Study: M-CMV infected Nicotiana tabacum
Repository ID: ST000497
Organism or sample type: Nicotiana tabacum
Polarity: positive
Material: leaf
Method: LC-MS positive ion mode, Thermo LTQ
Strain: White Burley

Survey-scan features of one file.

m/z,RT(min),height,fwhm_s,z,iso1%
362.1,2.88,2.1e4,3,-,-
291.2,2.88,1.6e4,3,-,-
440.2,2.89,7.7e4,2,1,31
562.9,2.89,3.5e4,2,1,41
286.2,2.89,3.1e4,4,-,-
390.2,2.89,5.2e4,2,-,-
178.1,2.89,2.8e4,3,-,-
373.3,2.89,2.3e4,3,-,-
425.3,2.89,2.0e4,2,-,-
292.4,2.89,1.7e4,3,-,-
395.3,2.89,1.6e4,7,-,-
420.2,2.90,5.7e4,2,1,29
222.1,2.90,4.9e4,2,-,-
209.2,2.90,2.5e4,6,-,-
523.3,2.90,1.4e4,4,1,54
416.3,2.91,6.0e4,2,1,29
317.3,2.91,4.5e4,1,-,-
522.9,2.91,2.3e4,3,1,32
149.1,2.91,2.1e4,32,-,-
394.3,2.91,1.9e4,3,-,-
326.2,2.91,1.8e4,2,-,-
484.4,2.91,1.7e4,4,-,-
489.2,2.91,1.7e4,9,-,-
321.3,2.92,3.1e4,3,-,-
518.1,2.92,2.6e4,2,-,-
506.2,2.92,1.8e4,4,1,49
519.1,2.92,1.6e4,3,-,-
226.2,2.92,1.5e4,7,-,-
338.1,2.92,5.3e4,2,-,-
343.3,2.92,2.5e4,3,-,-
239.2,2.92,1.9e4,5,-,-
322.1,2.92,1.5e4,2,-,-
387.8,2.92,1.5e4,2,-,-
462.0,2.93,3.7e4,2,1,31
659.3,2.93,2.3e4,5,-,-
346.1,2.94,2.3e4,2,-,-
422.2,2.94,2.1e4,3,-,-
578.3,2.94,1.6e4,2,-,-
467.2,2.94,1.4e4,2,-,-
263.0,2.95,7.4e4,2,1,14
404.1,2.95,6.5e4,2,-,-
166.1,2.95,4.9e4,6,-,-
360.2,2.95,3.5e4,2,-,-
183.0,2.95,3.0e4,7,-,-
262.3,2.95,2.3e4,3,-,-
297.1,2.95,1.5e4,8,-,-
365.2,2.96,5.4e4,2,1,28
195.1,2.96,4.2e4,12,-,-
659.7,2.96,2.4e4,5,-,-
536.1,2.96,2.0e4,2,-,-
690.3,2.96,1.8e4,3,-,-
347.4,2.96,1.8e4,6,-,-
116.0,2.97,5.4e4,12,-,-
399.3,2.97,4.0e4,2,1,37
364.1,2.97,4.2e4,2,-,-
667.7,2.97,1.6e4,5,-,-
431.3,2.98,2.7e4,2,-,-
376.2,2.98,1.7e4,3,-,-
369.1,2.98,1.7e4,2,-,-
524.7,2.98,1.4e4,4,-,-
359.3,2.99,2.1e4,4,-,-
521.8,2.99,5.9e4,2,-,-
732.1,2.99,3.4e4,2,-,-
276.0,2.99,3.2e4,2,-,-
601.8,2.99,2.4e4,3,-,-
329.3,2.99,2.0e4,10,-,-
579.9,2.99,1.8e4,2,-,-
590.9,2.99,1.8e4,4,-,-
482.4,2.99,1.8e4,4,-,-
790.0,2.99,1.7e4,3,-,-
590.0,2.99,1.6e4,3,-,-
238.2,2.99,1.6e4,2,-,-
786.9,2.99,1.6e4,4,1,72
374.3,2.99,1.5e4,3,-,-
523.9,3.00,6.0e4,2,-,-
317.0,3.00,3.6e4,3,-,-
509.3,3.00,3.6e4,2,1,54
275.4,3.00,3.4e4,2,-,-
796.0,3.00,3.1e4,2,1,36
303.5,3.00,2.9e4,10,-,-
510.7,3.00,2.8e4,3,-,-
503.7,3.00,2.7e4,2,-,-
375.2,3.00,2.5e4,3,-,-
588.0,3.00,2.4e4,1,-,-
485.9,3.00,2.3e4,3,-,-
316.3,3.00,2.2e4,4,-,-
231.3,3.00,2.1e4,2,-,-
390.0,3.00,1.9e4,6,-,-
504.3,3.00,1.8e4,3,-,-
318.2,3.00,1.8e4,2,-,-
573.9,3.00,1.7e4,5,-,-
586.0,3.00,1.7e4,2,-,-
443.1,3.00,1.4e4,3,-,-
469.4,3.01,3.9e4,2,1,21
346.2,3.01,2.5e4,3,-,-
575.8,3.01,2.2e4,4,-,-
511.2,3.01,1.8e4,6,-,-
351.4,3.01,1.8e4,5,-,-
403.3,3.01,1.5e4,3,-,-
131.1,3.01,1.5e4,30,-,-
634.1,3.01,1.4e4,2,-,-
629.5,3.01,4.0e4,3,-,-
572.2,3.01,2.2e4,4,-,-
157.1,3.01,1.9e4,36,-,-
576.5,3.01,1.7e4,5,-,-
265.4,3.01,1.6e4,4,-,-
464.3,3.02,4.1e4,2,-,-
568.7,3.02,2.2e4,5,-,-
220.1,3.03,3.1e4,3,-,-
553.8,3.03,3.0e4,3,-,-
313.6,3.03,2.9e4,4,-,-
536.9,3.03,2.5e4,3,-,-
441.2,3.03,1.7e4,2,-,-
569.1,3.03,1.7e4,6,-,-
413.4,3.03,1.6e4,6,-,-
519.3,3.04,7.7e4,2,-,-
414.2,3.04,7.4e4,3,-,-
142.1,3.04,4.7e4,2,-,-
415.1,3.04,4.3e4,3,1,41
559.4,3.04,4.2e4,2,1,19
518.6,3.04,3.4e4,3,-,-
482.8,3.04,2.8e4,3,-,-
393.1,3.04,1.9e4,2,-,-
600.4,3.04,1.4e4,3,-,-
141.1,3.04,1.4e4,3,-,-
606.0,3.04,5.5e4,1,-,-
212.2,3.04,4.9e4,3,-,-
483.2,3.04,3.6e4,3,1,32
505.3,3.04,3.3e4,1,-,-
392.2,3.04,2.8e4,7,-,-
605.1,3.04,2.7e4,3,-,-
608.0,3.04,2.1e4,3,-,-
660.1,3.04,1.9e4,2,-,-
555.1,3.04,1.8e4,4,-,-
525.4,3.04,1.8e4,3,-,-
626.1,3.04,1.7e4,2,1,46
289.3,3.04,1.4e4,9,-,-
793.1,3.05,6.5e4,3,-,-
389.2,3.05,3.9e4,2,1,39
227.1,3.05,2.6e4,2,-,-
190.1,3.05,2.6e4,9,-,-
442.2,3.05,2.3e4,2,-,-
798.2,3.05,1.7e4,3,-,-
331.4,3.05,1.3e4,3,-,-
791.8,3.06,2.1e4,2,-,-
517.6,3.06,1.9e4,3,-,-
330.2,3.06,1.7e4,7,-,-
473.3,3.06,1.4e4,2,-,-
295.3,3.07,3.6e4,5,-,-
286.3,3.07,3.4e4,4,-,-
80.2,3.07,1.3e4,5,-,-
443.5,3.08,3.6e4,3,-,-
256.2,3.08,3.3e4,2,-,-
638.2,3.08,2.9e4,3,1,48
375.3,3.08,2.5e4,2,-,-
138.1,3.08,1.9e4,7,-,-
258.2,3.08,1.5e4,3,-,-
685.6,3.08,1.4e4,4,-,-
309.2,3.08,1.4e4,5,-,-
100.0,3.08,1.3e4,11,-,-
370.3,3.09,7.1e4,2,1,33
162.1,3.09,4.8e4,3,-,-
167.0,3.09,2.9e4,35,-,-
494.5,3.09,2.6e4,2,-,-
308.4,3.09,2.0e4,2,-,-
307.3,3.09,1.7e4,2,-,-
809.7,3.09,1.7e4,4,-,-
493.3,3.09,1.5e4,4,-,-
672.2,3.09,1.3e4,3,1,63
337.3,3.09,4.9e4,2,1,31
332.0,3.09,3.2e4,2,1,34
498.4,3.09,1.4e4,3,-,-
496.4,3.10,3.5e4,2,-,-
497.3,3.10,2.4e4,3,-,-
129.0,3.10,1.8e4,10,-,-
736.1,3.11,3.6e4,3,-,-
318.2,3.11,1.7e4,5,-,-
266.2,3.12,4.7e4,2,-,-
736.7,3.12,3.6e4,3,-,-
317.3,3.12,3.1e4,2,-,-
339.3,3.12,2.1e4,4,-,-
340.4,3.12,2.1e4,2,-,-
334.3,3.12,1.4e4,3,-,-
271.2,3.12,1.4e4,5,-,-
578.4,3.12,1.4e4,3,-,-
235.0,3.13,3.3e4,3,-,-
147.1,3.13,2.4e4,25,-,-
528.5,3.13,1.5e4,3,1,51
445.4,3.13,1.5e4,6,-,-
346.3,3.14,4.4e4,2,-,-
418.2,3.14,4.0e4,2,1,26
347.4,3.14,2.9e4,3,-,-
86.2,3.14,1.9e4,25,-,-
392.1,3.14,1.9e4,7,-,-
518.9,3.14,1.9e4,6,-,-
282.3,3.14,1.7e4,2,-,-
294.2,3.14,1.6e4,11,-,-
579.2,3.14,1.4e4,13,-,-
442.3,3.15,2.1e4,3,-,-
390.0,3.16,7.3e4,2,-,-
267.6,3.16,5.5e4,2,-,-
534.6,3.16,4.5e4,2,-,-
495.1,3.16,2.7e4,11,-,-
406.2,3.16,2.5e4,2,-,-
395.3,3.16,2.2e4,2,-,-
356.0,3.16,7.8e4,2,1,18
536.0,3.16,3.3e4,4,-,-
340.3,3.16,2.9e4,2,-,-
503.3,3.16,2.6e4,5,1,28
361.3,3.16,2.2e4,2,-,-
555.1,3.16,1.7e4,3,1,48
437.4,3.17,5.5e4,3,1,38
268.2,3.17,3.4e4,3,-,-
847.8,3.17,2.0e4,2,1,31
127.1,3.17,1.8e4,12,-,-
410.4,3.17,1.7e4,3,-,-
335.3,3.17,1.5e4,2,-,-
436.8,3.18,2.6e4,7,-,-
542.3,3.18,1.5e4,3,-,-
584.2,3.18,2.2e4,3,-,-
366.2,3.18,2.0e4,2,-,-
371.3,3.18,2.0e4,2,-,-
324.2,3.18,1.9e4,5,-,-
400.4,3.18,1.8e4,3,-,-
252.4,3.18,1.7e4,2,-,-
504.5,3.18,1.6e4,5,-,-
354.5,3.18,1.5e4,4,-,-
609.9,3.18,1.4e4,2,-,-
406.4,3.18,1.4e4,2,-,-
554.1,3.19,4.1e4,4,-,-
215.2,3.19,3.9e4,2,-,-
401.4,3.19,3.7e4,2,1,38
295.3,3.19,3.2e4,7,-,-
209.3,3.19,3.0e4,3,-,-
374.3,3.19,2.4e4,2,-,-
323.2,3.19,1.9e4,2,-,-
253.1,3.19,1.5e4,3,-,-
495.6,3.19,1.4e4,4,-,-
407.4,3.20,1.6e4,3,-,-
710.5,3.20,2.5e4,2,-,-
690.3,3.20,2.4e4,2,1,31
855.8,3.20,2.2e4,6,-,-
430.4,3.20,1.4e4,3,-,-
379.2,3.21,2.0e4,4,-,-
448.0,3.22,4.3e4,3,-,-
489.6,3.22,3.8e4,3,1,35
156.1,3.22,3.5e4,2,-,-
452.6,3.22,2.6e4,5,-,-
512.1,3.22,2.0e4,3,-,-
262.2,3.22,1.7e4,3,-,-
353.4,3.22,1.6e4,2,-,-
290.1,3.22,1.4e4,3,-,-
171.2,3.23,3.1e4,33,-,-
757.2,3.23,2.7e4,2,1,40
298.3,3.23,2.2e4,3,-,-
720.9,3.23,2.1e4,3,-,-
510.8,3.23,2.0e4,4,-,-
344.2,3.23,1.5e4,4,-,-
390.6,3.23,1.5e4,6,-,-
276.1,3.23,1.4e4,5,-,-
471.6,3.23,1.4e4,4,-,-
336.2,3.23,1.3e4,3,-,-
448.4,3.23,3.6e4,4,-,-
540.2,3.23,2.7e4,2,-,-
299.3,3.23,2.0e4,2,-,-
303.3,3.23,1.6e4,2,-,-
888.7,3.23,1.4e4,6,-,-
467.9,3.24,2.2e4,3,1,38
511.6,3.24,2.1e4,2,-,-
516.8,3.24,2.1e4,3,-,-
500.3,3.24,1.4e4,8,-,-
210.1,3.25,7.1e4,2,-,-
296.1,3.25,2.4e4,2,-,-
422.2,3.25,1.7e4,3,-,-
397.2,3.25,1.7e4,2,-,-
807.5,3.25,3.4e4,2,1,53
214.1,3.25,3.3e4,2,-,-
231.2,3.25,1.8e4,4,-,-
80.2,3.25,1.5e4,4,-,-
439.2,3.25,1.5e4,5,-,-
497.3,3.26,3.8e4,2,1,42
466.8,3.26,3.2e4,2,-,-
216.2,3.26,2.0e4,19,-,-
423.4,3.26,2.0e4,6,-,-
462.7,3.26,1.7e4,3,1,50
293.2,3.26,1.6e4,3,-,-
508.6,3.26,1.6e4,5,-,-
223.1,3.26,1.4e4,21,-,-
172.1,3.27,7.4e4,3,-,-
347.4,3.27,3.4e4,2,-,-
269.1,3.27,2.8e4,3,-,-
434.1,3.27,2.8e4,4,1,38
489.3,3.27,2.5e4,3,-,-
577.5,3.27,2.3e4,5,1,58
348.2,3.27,2.3e4,6,-,-
103.1,3.27,1.5e4,9,-,-
111.0,3.27,1.4e4,3,-,-
189.1,3.27,4.8e4,4,-,-
226.2,3.27,3.1e4,3,-,-
488.3,3.27,1.9e4,4,-,-
507.6,3.27,1.4e4,3,-,-
240.1,3.28,5.2e4,2,-,-
487.1,3.28,3.3e4,6,-,-
630.7,3.28,2.1e4,3,1,54
525.3,3.28,1.5e4,2,-,-
404.2,3.29,6.7e4,3,1,30
295.5,3.29,5.9e4,6,-,-
685.6,3.29,5.9e4,2,1,39
268.2,3.29,5.3e4,3,-,-
296.3,3.29,3.7e4,2,-,-
257.1,3.29,2.2e4,2,-,-
297.2,3.29,1.7e4,5,-,-
999.7,3.29,1.7e4,5,-,-
219.0,3.30,7.0e4,2,-,-
458.7,3.30,3.4e4,3,-,-
160.2,3.30,2.4e4,8,-,-
458.3,3.30,1.9e4,4,-,-
515.9,3.30,1.9e4,7,-,-
409.5,3.30,1.6e4,2,-,-
324.2,3.30,1.5e4,3,-,-
250.1,3.30,1.5e4,3,-,-
644.2,3.30,2.6e4,2,-,-
516.3,3.30,2.3e4,5,-,-
481.4,3.30,2.3e4,3,1,42
258.2,3.30,1.3e4,5,-,-
263.9,3.30,1.3e4,2,-,-
541.1,3.31,2.0e4,3,-,-
524.5,3.31,1.5e4,7,-,-
225.1,3.32,7.8e4,2,-,-
242.0,3.32,5.2e4,2,1,25
94.2,3.32,3.0e4,48,-,-
247.2,3.32,3.0e4,2,-,-
379.3,3.32,3.0e4,2,-,-
406.2,3.32,2.8e4,3,-,-
503.2,3.32,2.4e4,6,-,-
523.1,3.32,2.0e4,5,-,-
313.3,3.32,1.8e4,3,-,-
380.3,3.32,1.4e4,4,1,40
222.1,3.32,1.4e4,9,-,-
518.2,3.33,5.8e4,3,1,46
462.3,3.33,1.8e4,5,-,-
523.4,3.33,1.7e4,5,-,-
463.3,3.33,1.5e4,5,-,-
515.4,3.33,1.3e4,3,-,-
641.1,3.33,4.7e4,2,-,-
362.2,3.33,1.5e4,4,-,-
757.0,3.35,2.5e4,3,1,55
720.9,3.35,6.0e4,3,-,-
713.3,3.35,5.5e4,2,-,-
721.6,3.35,4.9e4,3,1,34
686.4,3.35,4.4e4,2,-,-
104.0,3.35,3.6e4,108,-,-
687.4,3.35,3.5e4,3,-,-
710.4,3.35,3.0e4,2,1,71
307.3,3.35,3.0e4,3,1,34
720.3,3.35,2.8e4,3,-,-
717.7,3.35,1.9e4,3,-,-
315.3,3.36,2.1e4,2,-,-
282.1,3.36,1.5e4,2,-,-
294.3,3.37,2.5e4,2,-,-
520.2,3.37,2.1e4,2,-,-
387.2,3.37,2.0e4,2,-,-
564.5,3.38,4.9e4,3,1,25
268.1,3.38,4.0e4,2,-,-
418.3,3.38,2.1e4,3,-,-
273.2,3.38,1.9e4,3,-,-
229.1,3.39,3.5e4,2,-,-
641.3,3.39,2.6e4,1,-,-
790.5,3.39,2.2e4,2,1,28
230.2,3.39,1.6e4,7,-,-
411.4,3.40,5.0e4,2,-,-
435.4,3.40,4.2e4,2,-,-
837.7,3.40,3.9e4,4,1,47
406.2,3.40,3.5e4,3,-,-
413.3,3.40,3.0e4,3,-,-
429.4,3.40,2.9e4,2,-,-
251.2,3.40,2.7e4,2,-,-
412.5,3.40,2.5e4,3,-,-
436.4,3.40,2.2e4,3,-,-
365.3,3.40,1.7e4,3,-,-
257.2,3.40,1.7e4,3,-,-
536.7,3.40,1.7e4,4,-,-
437.4,3.40,1.5e4,5,1,46
252.2,3.40,2.8e4,3,-,-
740.4,3.40,2.6e4,3,-,-
354.3,3.40,1.4e4,3,-,-
457.3,3.40,1.3e4,3,-,-
538.1,3.41,6.6e4,2,1,29
296.0,3.41,3.1e4,3,-,-
536.0,3.41,2.9e4,3,-,-
434.3,3.41,2.3e4,3,-,-
305.2,3.42,6.4e4,2,1,28
685.7,3.42,2.6e4,2,-,-
552.1,3.42,2.3e4,3,1,53
426.5,3.42,1.9e4,4,-,-
427.5,3.42,1.9e4,4,1,46
284.1,3.42,1.8e4,3,-,-
873.6,3.42,1.8e4,2,1,40
384.3,3.42,1.6e4,2,-,-
390.6,3.42,1.4e4,4,-,-
